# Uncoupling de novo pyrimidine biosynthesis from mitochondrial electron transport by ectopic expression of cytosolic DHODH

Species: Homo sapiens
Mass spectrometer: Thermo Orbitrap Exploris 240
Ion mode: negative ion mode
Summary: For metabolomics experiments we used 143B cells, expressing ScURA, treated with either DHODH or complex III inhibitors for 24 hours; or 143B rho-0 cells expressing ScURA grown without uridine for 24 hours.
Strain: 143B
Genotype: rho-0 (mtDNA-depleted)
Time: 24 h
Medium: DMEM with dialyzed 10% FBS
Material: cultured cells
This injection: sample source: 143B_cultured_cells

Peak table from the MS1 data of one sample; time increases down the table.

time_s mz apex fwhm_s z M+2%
476 397.114 6.2e5 7 - -
476 476.165 4.8e5 7 - -
476 199.000 2.4e5 7 - -
476 293.099 2.0e5 6 - -
477 681.213 4.0e5 8 - -
478 147.043 2.6e5 8 - -
478 165.041 2.4e5 7 - -
479 842.297 7.0e5 5 - -
479 468.129 2.1e5 14 - -
479 131.035 2.0e5 6 - -
480 695.244 7.2e5 9 - -
480 121.030 2.0e5 11 - -
480 256.240 1.8e5 9 - -
480 167.035 1.7e5 7 - -
480 191.020 1.1e5 13 - -
482 168.043 5.6e5 9 - -
482 218.035 3.4e5 9 - -
482 95.962 2.9e5 9 - -
482 237.134 2.0e5 67 - -
482 199.134 1.7e5 9 - -
482 293.176 1.5e5 11 - -
483 280.036 1.1e6 10 - -
483 427.125 8.3e5 10 - -
483 122.985 5.2e5 12 - -
483 653.233 2.7e5 6 - -
483 717.226 1.8e5 6 - -
483 185.155 1.7e5 22 - -
484 548.190 1.1e6 7 1 -
484 365.124 4.0e5 9 - -
484 731.257 3.2e5 6 - -
484 174.036 2.2e5 7 - -
484 269.249 1.6e5 30 - -
485 91.022 7.5e5 54 - -
485 114.020 6.9e5 11 - -
485 130.051 5.7e5 11 - -
485 80.965 5.5e5 37 - -
485 449.106 3.3e5 12 - -
485 534.160 2.7e5 15 - -
485 878.310 2.3e5 12 - -
485 112.040 1.9e5 10 - -
485 156.030 4.6e5 6 - -
485 239.140 3.7e5 39 - -
485 115.004 3.4e5 25 - -
485 243.099 2.0e5 15 - -
485 287.101 1.8e5 8 - -
485 96.009 1.7e5 11 - -
485 171.066 1.7e5 13 - -
486 131.071 2.0e5 13 - -
486 672.208 2.0e5 10 - -
486 118.051 1.6e5 7 - -
486 430.993 1.3e5 10 - -
486 213.186 1.2e5 11 - -
487 237.124 6.2e5 29 - -
487 315.081 1.5e5 6 - -
488 343.090 2.6e5 10 - -
488 293.176 1.9e5 19 - -
488 61.005 1.8e5 21 - -
488 285.271 1.5e5 21 - -
488 95.980 1.5e5 7 - -
489 60.986 5.5e5 10 - -
489 217.083 1.9e5 11 - -
489 213.150 1.6e5 12 - -
490 209.012 3.8e5 6 - -
490 351.093 3.2e5 19 - -
490 414.097 1.9e5 6 - -
491 511.124 3.1e5 13 - -
491 165.041 2.4e5 11 - -
491 71.014 2.3e5 10 - -
491 100.986 1.8e5 21 - -
492 82.030 1.7e5 10 - -
493 273.038 6.1e5 8 - -
493 115.076 1.1e5 10 - -
494 328.058 3.2e5 16 - -
494 300.049 2.2e5 18 - -
494 131.035 2.2e5 10 - -
494 86.000 1.2e5 11 - -
495 354.072 1.8e5 7 - -
495 89.043 1.3e5 10 - -
495 86.025 1.2e5 17 - -
495 113.024 1.0e5 8 - -
496 60.987 6.1e5 13 - -
497 233.078 3.0e5 8 - -
497 352.996 1.8e5 7 - -
497 301.065 1.4e5 11 - -
497 334.126 5.3e5 9 - -
497 404.104 2.5e5 13 - -
497 170.997 1.4e5 10 - -
498 192.988 3.9e5 9 - -
498 474.146 3.6e5 9 - -
498 128.997 3.2e5 77 - -
498 478.090 2.6e5 6 - -
498 154.012 2.1e5 9 - -
499 61.000 4.8e5 6 - -
499 343.019 4.5e5 6 - -
499 304.044 4.1e5 8 - -
499 134.047 3.3e5 11 - -
499 229.083 3.2e5 9 - -
499 326.026 2.7e5 7 - -
499 103.004 2.5e5 15 - -
499 115.076 1.2e5 8 - -
500 281.160 1.1e5 8 - -
501 203.067 3.3e5 12 - -
501 205.960 2.5e5 10 - -
501 165.019 1.5e5 33 - -
501 185.082 1.3e5 13 - -
502 513.122 2.7e5 8 - -
502 60.969 1.6e5 7 - -
503 157.123 2.8e5 36 - -
503 274.104 2.3e5 9 - -
503 61.999 1.7e5 7 - -
503 131.035 1.5e5 5 - -
505 185.118 2.5e5 31 - -
505 60.981 2.4e5 22 - -
505 319.044 2.0e5 9 - -
505 199.134 1.8e5 10 - -
505 143.108 1.6e5 13 - -
506 259.022 3.5e5 8 - -
506 430.993 1.4e5 7 - -
507 169.012 3.2e5 8 - -
507 196.939 2.0e5 7 - -
507 341.108 1.7e5 22 - -
507 489.146 1.7e5 7 - -
508 60.009 3.7e5 70 - -
508 61.004 2.1e5 32 - -
508 213.150 1.6e5 7 - -
509 628.056 6.1e5 8 - -
509 99.009 5.9e5 8 - -
509 302.534 4.2e5 10 - -
510 258.038 9.0e5 10 - -
510 67.342 3.2e5 10 - -
510 87.045 2.2e5 33 - -
511 346.055 3.9e5 10 - -
511 117.022 1.8e5 7 - -
512 60.986 6.8e5 19 - -
512 246.955 3.6e5 11 - -
512 85.030 2.8e5 20 - -
512 273.038 2.6e5 8 - -
512 161.046 2.5e5 48 - -
512 199.000 1.8e5 30 - -
512 613.140 7.8e5 10 1 -
512 275.125 5.4e5 11 - -
512 853.051 3.7e5 8 - -
513 503.999 3.1e5 5 - -
513 100.986 2.4e5 16 - -
513 260.089 1.6e5 7 - -
514 60.999 6.0e5 7 - -
514 469.985 2.8e5 7 - -
514 875.033 2.3e5 7 - -
514 71.014 2.0e5 11 - -
515 116.929 8.2e5 5 - -
515 68.996 2.2e5 22 - -
516 80.965 5.0e5 18 - -
517 194.906 6.2e5 9 - -
517 233.078 2.1e5 5 - -
517 166.995 1.3e5 14 - -
519 196.939 2.6e5 7 - -
520 182.964 6.1e5 101 - -
521 194.997 4.4e5 8 - -
522 229.012 4.2e5 9 - -
522 523.998 4.0e5 8 - -
523 532.841 3.1e5 4 - -
523 197.895 3.0e5 4 - -
524 89.043 1.8e5 5 - -
524 170.997 1.6e5 8 - -
525 608.836 6.2e5 8 - -
527 534.804 3.1e5 29 - -
528 254.913 6.4e5 8 - -
528 162.982 2.2e5 18 - -
528 791.321 7.8e5 9 - -
528 174.947 3.5e5 17 - -
528 236.903 2.3e5 9 - -
529 840.309 6.7e5 11 - -
530 226.862 8.3e5 31 - -
530 132.946 5.6e5 8 - -
530 880.784 5.0e5 10 - -
531 782.807 1.0e6 12 - -
531 194.941 9.5e5 11 - -
531 742.333 4.3e5 11 - -
531 176.932 4.0e5 5 - -
531 61.006 1.8e5 32 - -
532 194.952 8.3e5 9 - -
532 294.928 7.3e5 14 - -
532 198.918 3.0e5 15 - -
533 370.910 5.0e5 12 - -
534 143.071 3.0e5 23 - -
535 156.946 3.0e5 29 - -
537 230.991 8.3e5 8 - -
537 128.035 4.7e5 17 - -
537 133.011 4.4e5 9 - -
538 135.018 8.7e5 7 - -
538 356.999 6.8e5 8 - -
538 71.014 6.4e5 10 - -
538 133.017 5.3e5 8 - -
538 804.790 2.3e5 14 - -
539 276.980 4.6e5 12 - -
539 668.887 1.8e5 8 - -
539 298.859 1.5e5 8 - -
540 226.864 5.6e5 11 - -
540 232.990 1.7e5 7 - -
541 87.045 2.3e5 6 - -
